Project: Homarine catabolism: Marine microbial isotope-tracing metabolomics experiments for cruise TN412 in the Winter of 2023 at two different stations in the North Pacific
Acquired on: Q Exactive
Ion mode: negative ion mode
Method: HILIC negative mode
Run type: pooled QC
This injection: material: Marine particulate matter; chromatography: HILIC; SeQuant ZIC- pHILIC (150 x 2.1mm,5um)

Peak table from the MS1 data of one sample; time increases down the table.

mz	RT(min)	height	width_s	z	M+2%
178.073	19.31	5.5e4	13	-	-
137.071	19.31	5.5e4	31	-	-
170.047	19.31	5.2e4	24	-	-
185.046	19.31	5.2e4	34	-	-
219.088	19.31	5.0e4	41	-	-
215.068	19.31	4.9e4	14	-	-
239.105	19.31	4.9e4	18	-	-
215.010	19.33	6.6e4	21	-	-
102.055	19.36	5.3e4	46	-	-
117.020	19.39	1.0e5	9	-	-
61.004	19.44	5.8e4	24	-	-
61.017	19.45	2.8e5	5	-	-
96.008	19.47	1.3e5	34	-	-
173.104	19.47	1.3e5	22	-	-
168.077	19.50	4.8e4	27	-	-
61.036	19.52	9.3e4	46	-	-
121.028	19.53	1.2e5	51	-	-
117.020	19.53	8.3e4	5	-	-
96.969	19.55	1.5e5	55	-	-
141.020	19.55	5.2e4	17	-	-
116.927	19.56	4.8e5	62	-	-
101.023	19.58	1.1e5	70	-	-
61.017	19.59	4.6e5	7	-	-
118.004	19.61	6.7e4	23	-	-
121.051	19.62	4.6e5	36	-	-
124.051	19.62	3.6e5	18	-	-
96.959	19.62	1.9e5	59	-	-
157.011	19.62	4.8e4	35	-	-
185.046	19.62	4.7e4	12	-	-
211.073	19.64	5.7e4	16	-	-
117.020	19.67	1.1e5	7	-	-
61.003	19.69	8.2e4	5	-	-
144.019	19.69	4.7e4	15	-	-
183.067	19.70	1.0e5	8	-	-
76.987	19.72	5.0e5	4	-	-
61.027	19.72	6.4e4	23	-	-
61.005	19.73	5.1e4	10	-	-
80.964	19.78	4.3e5	35	-	-
91.021	19.78	1.6e5	148	-	-
117.020	19.78	1.0e5	7	-	-
190.918	19.78	4.8e4	21	-	-
86.024	19.80	4.2e5	73	-	-
96.008	19.80	1.3e5	15	-	-
66.017	19.80	5.2e4	11	-	-
164.057	19.80	4.7e4	12	-	-
109.003	19.80	4.6e4	11	-	-
108.032	19.81	4.7e4	13	-	-
61.027	19.83	8.5e4	38	-	-
61.017	19.84	3.4e5	7	-	-
61.001	19.87	3.9e5	32	-	-
158.925	19.87	4.7e4	12	-	-
82.040	19.94	4.9e5	25	-	-
61.017	19.94	1.9e5	10	-	-
87.044	19.95	2.0e5	23	-	-
137.940	19.95	1.4e5	34	-	-
108.044	19.95	5.9e4	16	-	-
185.046	20.03	5.9e4	56	-	-
240.089	20.03	5.6e4	5	-	-
164.057	20.03	5.2e4	27	-	-
137.046	20.04	9.5e4	13	-	-
213.089	20.04	6.5e4	14	-	-
69.016	20.04	5.4e4	34	-	-
64.005	20.04	4.7e4	11	-	-
135.055	20.06	1.7e5	70	-	-
96.019	20.06	5.9e4	113	-	-
211.073	20.06	5.7e4	54	-	-
164.065	20.06	5.2e4	36	-	-
97.003	20.08	8.9e4	11	-	-
155.045	20.08	6.0e4	14	-	-
112.051	20.08	5.3e4	80	-	-
66.017	20.08	5.2e4	8	-	-
201.089	20.08	4.7e4	8	-	-
107.024	20.09	4.7e5	34	1	-
76.987	20.09	4.3e5	13	-	-
117.020	20.09	1.1e5	19	-	-
214.081	20.09	1.1e5	9	-	-
255.100	20.09	5.7e4	8	-	-
82.040	20.11	5.2e5	13	-	-
72.008	20.11	8.6e4	18	-	-
155.035	20.11	8.1e4	13	-	-
241.084	20.11	5.5e4	64	-	-
127.014	20.11	4.8e4	56	-	-
229.084	20.12	5.7e4	16	-	-
93.020	20.15	5.4e4	8	-	-
132.983	20.17	5.5e5	47	-	-
249.970	20.17	5.1e4	42	-	-
126.019	20.17	4.7e4	22	-	-
210.059	20.18	1.3e5	13	-	-
112.998	20.18	6.6e4	23	-	-
68.024	20.18	5.3e4	10	-	-
96.044	20.20	4.8e4	88	-	-
245.914	20.20	4.7e4	9	-	-
80.964	20.21	5.0e5	19	-	-
120.019	20.21	1.8e5	32	-	-
73.016	20.21	1.5e5	21	-	-
93.028	20.23	6.6e4	32	-	-
119.043	20.23	4.7e4	28	-	-
108.019	20.25	4.4e5	83	-	-
158.046	20.25	1.0e5	74	-	-
229.084	20.25	5.7e4	35	-	-
180.041	20.25	5.4e4	40	-	-
123.067	20.25	5.0e4	12	-	-
107.060	20.25	5.0e4	23	-	-
239.105	20.25	4.9e4	22	-	-
160.062	20.26	1.4e5	7	-	-
107.037	20.26	7.6e4	9	-	-
61.027	20.28	7.3e4	11	-	-
61.017	20.29	2.4e5	7	-	-
214.080	20.31	1.1e5	146	-	-
146.046	20.32	6.0e4	46	-	-
168.077	20.32	5.3e4	32	-	-
203.093	20.34	9.4e4	9	-	-
177.041	20.34	7.3e4	27	-	-
199.073	20.34	5.8e4	75	-	-
117.020	20.35	1.2e5	12	-	-
243.100	20.35	6.1e4	71	-	-
220.084	20.35	5.4e4	42	-	-
173.977	20.38	5.3e4	33	-	-
151.070	20.38	4.7e4	38	-	-
78.918	20.40	6.2e4	35	-	-
92.013	20.40	6.0e4	48	-	-
182.047	20.40	5.9e4	24	-	-
153.030	20.40	5.9e4	73	-	-
136.014	20.40	5.6e4	30	-	-
181.073	20.40	5.1e4	22	-	-
80.011	20.42	5.1e4	19	-	-
80.964	20.43	4.6e5	63	-	-
219.088	20.43	6.1e4	67	-	-
125.071	20.43	4.9e4	59	-	-
122.024	20.43	4.8e4	12	-	-
61.009	20.43	4.6e4	9	-	-
61.027	20.45	6.7e4	15	-	-
215.009	20.45	6.3e4	29	-	-
69.016	20.45	5.9e4	24	-	-
66.017	20.45	5.8e4	32	-	-
132.039	20.45	5.7e4	24	-	-
69.008	20.46	3.6e5	68	-	-
117.020	20.46	1.3e5	7	-	-
155.045	20.46	6.6e4	25	-	-
131.043	20.46	6.2e4	35	-	-
123.038	20.46	5.7e4	61	-	-
156.041	20.46	5.7e4	30	-	-
71.013	20.46	5.7e4	46	-	-
134.054	20.46	4.8e4	18	-	-
108.032	20.46	4.7e4	34	-	-
61.002	20.48	2.2e5	12	-	-
100.984	20.48	1.4e5	307	-	-
255.100	20.49	5.2e4	16	-	-
174.974	20.49	4.7e4	58	-	-
89.013	20.51	2.5e5	135	-	-
242.105	20.51	5.8e4	17	-	-
135.038	20.51	5.0e4	29	-	-
214.081	20.52	9.0e4	11	-	-
61.036	20.52	8.3e4	26	-	-
117.020	20.54	1.1e5	6	-	-
89.023	20.56	5.1e4	23	-	-
214.933	20.59	8.0e4	27	-	-
139.062	20.59	5.2e4	56	-	-
167.057	20.59	5.0e4	52	-	-
119.043	20.59	4.9e4	8	-	-
61.017	20.60	3.8e5	5	-	-
164.939	20.60	5.2e4	23	-	-
76.987	20.62	5.5e5	5	-	-
194.057	20.62	4.9e4	13	-	-
124.014	20.62	4.7e4	12	-	-
82.040	20.63	5.4e5	17	-	-
131.035	20.63	5.4e5	13	-	-
94.029	20.63	2.0e5	99	-	-
76.003	20.63	1.4e5	23	-	-
117.020	20.63	1.3e5	7	-	-
226.073	20.63	5.8e4	33	-	-
112.050	20.63	5.3e4	46	-	-
176.057	20.65	7.4e4	33	-	-
208.949	20.65	6.5e4	39	-	-
61.027	20.70	7.1e4	16	-	-
192.077	20.70	4.9e4	19	-	-
188.094	20.70	4.8e4	17	-	-
61.036	20.71	8.0e4	20	-	-
188.954	20.74	7.0e4	62	-	-
190.918	20.74	4.9e4	22	-	-
132.983	20.77	4.7e5	8	-	-
76.990	20.77	3.8e5	124	-	-
120.056	20.80	5.0e5	6	-	-
61.017	20.80	4.3e5	12	-	-
173.977	20.80	4.9e4	23	-	-
226.073	20.82	5.3e4	7	-	-
76.987	20.84	2.9e5	8	-	-
95.024	20.87	4.6e5	41	-	-
117.020	20.87	1.1e5	20	-	-
107.037	20.87	8.9e4	14	-	-
69.016	20.87	4.7e4	6	-	-
94.979	20.88	5.5e5	27	-	-
131.035	20.88	5.1e5	34	-	-
82.040	20.88	4.8e5	43	-	-
83.032	20.88	7.9e4	4	-	-
155.045	20.88	5.2e4	15	-	-
192.077	20.90	4.7e4	20	-	-
61.003	20.91	7.3e4	4	-	-
245.914	20.96	4.8e4	11	-	-
96.032	20.99	5.1e4	11	-	-
112.984	20.99	5.1e4	50	-	-
241.923	20.99	4.9e4	8	-	-
274.909	20.99	4.8e4	11	-	-
61.017	21.02	3.5e5	7	-	-
182.047	21.05	4.8e4	16	-	-
61.036	21.07	7.2e4	21	-	-
207.953	21.12	4.8e4	132	-	-
166.952	21.15	5.8e4	15	-	-
61.005	21.16	6.0e4	12	-	-
186.933	21.21	5.0e4	14	-	-
122.035	21.24	5.6e5	9	-	-
61.017	21.24	2.8e5	7	-	-
99.055	21.25	5.8e4	23	-	-
61.001	21.29	3.2e5	11	-	-
91.021	21.30	1.4e5	43	-	-
121.028	21.30	1.0e5	49	-	-
61.027	21.30	6.9e4	23	-	-
132.983	21.32	5.3e5	52	-	-
61.998	21.32	1.1e5	171	-	-
94.979	21.33	5.0e5	4	-	-
80.011	21.38	4.9e4	20	-	-
61.016	21.39	2.7e5	7	-	-
136.014	21.39	5.7e4	36	-	-
100.998	21.39	5.1e4	13	-	-
241.084	21.41	5.5e4	19	-	-
214.081	21.43	9.5e4	11	-	-
280.906	21.43	5.6e4	27	-	-
124.051	21.49	4.8e5	80	1	-
121.028	21.49	7.4e4	4	-	-
103.029	21.49	5.6e4	6	-	-
93.008	21.50	5.6e5	78	-	-
97.040	21.50	4.5e5	130	-	-
111.055	21.50	3.6e5	130	-	-
61.017	21.50	3.5e5	5	-	-
134.071	21.50	2.0e5	82	-	-
117.020	21.50	1.7e5	9	-	-
76.003	21.50	1.6e5	40	-	-
188.057	21.50	1.4e5	10	-	-
156.056	21.50	1.1e5	43	-	-
172.051	21.50	9.7e4	11	-	-
210.078	21.50	9.1e4	41	-	-
204.089	21.50	7.6e4	10	-	-
118.004	21.50	7.6e4	10	-	-
168.077	21.50	5.2e4	40	-	-
137.071	21.50	5.1e4	9	-	-
137.035	21.52	2.9e5	76	-	-
89.013	21.52	2.7e5	22	-	-
104.024	21.52	1.8e5	28	-	-
169.051	21.52	8.9e4	7	-	-
199.062	21.52	8.8e4	15	-	-
191.093	21.52	8.6e4	38	-	-
174.078	21.52	8.5e4	12	-	-
255.100	21.52	7.6e4	10	-	-
219.088	21.52	6.5e4	47	-	-
146.046	21.52	5.1e4	15	-	-
123.067	21.52	5.1e4	17	-	-
220.084	21.52	4.6e4	15	-	-
61.027	21.53	8.2e4	23	-	-
185.046	21.53	6.5e4	28	-	-
61.036	21.53	6.2e4	21	-	-
160.070	21.53	5.3e4	11	-	-
94.979	21.55	4.9e5	21	-	-
96.959	21.60	1.2e5	50	-	-
178.073	21.60	5.9e4	24	-	-
230.105	21.60	5.8e4	29	-	-
117.020	21.61	8.7e4	7	-	-
170.047	21.61	5.4e4	81	-	-
214.081	21.63	1.1e5	49	-	-
132.019	21.63	9.2e4	32	-	-
80.964	21.64	4.3e5	104	-	-
122.024	21.64	5.1e4	19	-	-
100.998	21.64	5.1e4	12	-	-
86.024	21.66	4.4e5	69	-	-
124.014	21.66	5.6e4	27	-	-
237.089	21.66	5.2e4	29	-	-
182.047	21.66	5.1e4	32	-	-
103.029	21.66	4.8e4	10	-	-
173.977	21.66	4.6e4	24	-	-
98.024	21.69	5.1e5	71	-	-
107.043	21.69	4.5e5	185	-	-
140.046	21.69	2.1e5	30	-	-
138.030	21.69	1.8e5	42	-	-
98.035	21.69	1.8e5	62	-	-
108.056	21.69	1.7e5	104	-	-
94.004	21.69	1.5e5	13	-	-
160.062	21.69	1.4e5	10	-	-
164.082	21.69	1.2e5	14	-	-
94.040	21.69	1.0e5	16	-	-
176.082	21.69	7.6e4	81	-	-
168.077	21.69	6.4e4	15	-	-
243.100	21.69	5.7e4	86	-	-
123.055	21.71	5.4e5	184	-	-
61.001	21.71	2.9e5	7	-	-
113.035	21.71	2.4e5	48	-	-
73.016	21.71	2.2e5	32	-	-
72.992	21.71	1.0e5	35	-	-
177.041	21.71	8.9e4	18	-	-
122.071	21.71	8.3e4	17	-	-
182.056	21.71	7.0e4	14	-	-
106.016	21.71	5.7e4	18	-	-
153.066	21.71	5.5e4	37	-	-
80.024	21.71	5.4e4	35	-	-
126.019	21.71	5.3e4	25	-	-
124.039	21.71	5.1e4	41	-	-
112.003	21.71	4.7e4	9	-	-
120.019	21.72	2.0e5	29	-	-
121.028	21.72	1.1e5	14	-	-
242.105	21.72	5.6e4	82	-	-
61.004	21.74	7.0e4	20	-	-
144.019	21.74	5.4e4	41	-	-
186.067	21.74	5.1e4	27	-	-
61.017	21.75	5.0e5	14	-	-
135.030	21.75	1.3e5	55	-	-
117.020	21.75	1.3e5	10	-	-
200.057	21.75	1.0e5	21	-	-
80.000	21.75	8.2e4	19	-	-
229.084	21.75	6.5e4	50	-	-
139.062	21.75	5.5e4	25	-	-
131.043	21.75	5.4e4	54	-	-
127.014	21.75	5.3e4	27	-	-
102.019	21.75	4.9e4	30	-	-
61.017	21.78	2.7e5	11	-	-
174.974	21.80	5.7e4	62	-	-
151.070	21.83	5.2e4	33	-	-
61.004	21.85	8.0e4	11	-	-
118.040	21.86	4.6e5	4	-	-
61.001	21.89	4.1e5	48	-	-
215.094	21.89	4.9e4	39	-	-
149.082	21.91	4.8e4	43	-	-
123.030	21.92	6.2e4	42	-	-
135.038	21.92	5.7e4	107	-	-
123.055	21.94	4.9e5	67	-	-
86.024	21.94	4.7e5	16	-	-
114.019	21.94	1.8e5	121	-	-
214.080	21.94	9.7e4	22	-	-
125.071	21.94	6.0e4	7	-	-
181.072	21.94	5.8e4	26	-	-
180.041	21.94	5.1e4	5	-	-
111.019	21.95	3.4e5	118	-	-
61.115	21.95	1.6e5	9	-	-
108.039	21.95	1.1e5	43	-	-
94.040	21.95	7.5e4	20	-	-
98.966	21.95	5.2e4	36	-	-
94.979	21.97	4.9e5	33	-	-
117.020	21.97	1.5e5	9	-	-
121.028	21.97	1.1e5	48	-	-
135.067	21.97	1.1e5	71	-	-
80.000	21.97	5.3e4	8	-	-
95.024	21.99	5.4e5	20	-	-
89.013	21.99	2.4e5	21	-	-
138.030	21.99	1.6e5	19	-	-
61.027	21.99	6.7e4	19	-	-
78.918	21.99	5.9e4	7	-	-
152.082	21.99	4.9e4	27	-	-
132.983	22.03	5.1e5	55	-	-
207.953	22.03	5.2e4	17	-	-
117.020	22.06	9.7e4	10	-	-
129.055	22.09	4.7e4	38	-	-
61.017	22.13	4.4e5	8	-	-
211.073	22.13	5.4e4	72	-	-
61.004	22.14	6.3e4	22	-	-
157.011	22.14	4.7e4	9	-	-
121.059	22.16	6.2e4	25	-	-
190.918	22.17	4.8e4	25	-	-
283.265	22.19	6.2e4	54	-	-
61.027	22.23	6.6e4	33	-	-
220.084	22.23	5.2e4	37	-	-
135.030	22.26	1.6e5	38	-	-
66.017	22.26	6.1e4	43	-	-
61.115	22.28	1.7e5	39	-	-
214.081	22.28	1.0e5	9	-	-
158.072	22.28	7.0e4	44	-	-
241.084	22.28	5.1e4	40	-	-
117.020	22.30	1.2e5	17	-	-
218.068	22.30	6.2e4	36	-	-
131.043	22.30	5.5e4	39	-	-
139.062	22.30	5.4e4	41	-	-
119.048	22.30	5.0e4	45	-	-
96.044	22.31	5.2e4	78	-	-
94.979	22.34	4.7e5	9	-	-
117.045	22.34	9.9e4	29	-	-
119.035	22.34	8.2e4	48	-	-
164.065	22.34	6.5e4	106	-	-
244.084	22.34	5.6e4	23	-	-
83.032	22.34	5.4e4	41	-	-
96.032	22.34	5.2e4	72	-	-
230.068	22.34	5.1e4	8	-	-
61.001	22.36	3.4e5	25	-	-
137.940	22.36	2.7e5	55	-	-
61.017	22.36	2.1e5	6	-	-
61.017	22.37	5.0e5	5	-	-
86.024	22.40	4.9e5	30	-	-
94.040	22.40	1.2e5	16	-	-
107.060	22.40	5.3e4	23	-	-
184.937	22.42	1.2e5	101	-	-
109.941	22.42	1.2e5	48	-	-
206.068	22.42	5.4e4	39	-	-
143.035	22.44	8.1e4	48	-	-
111.936	22.44	5.6e4	95	-	-
64.018	22.44	4.7e4	20	-	-
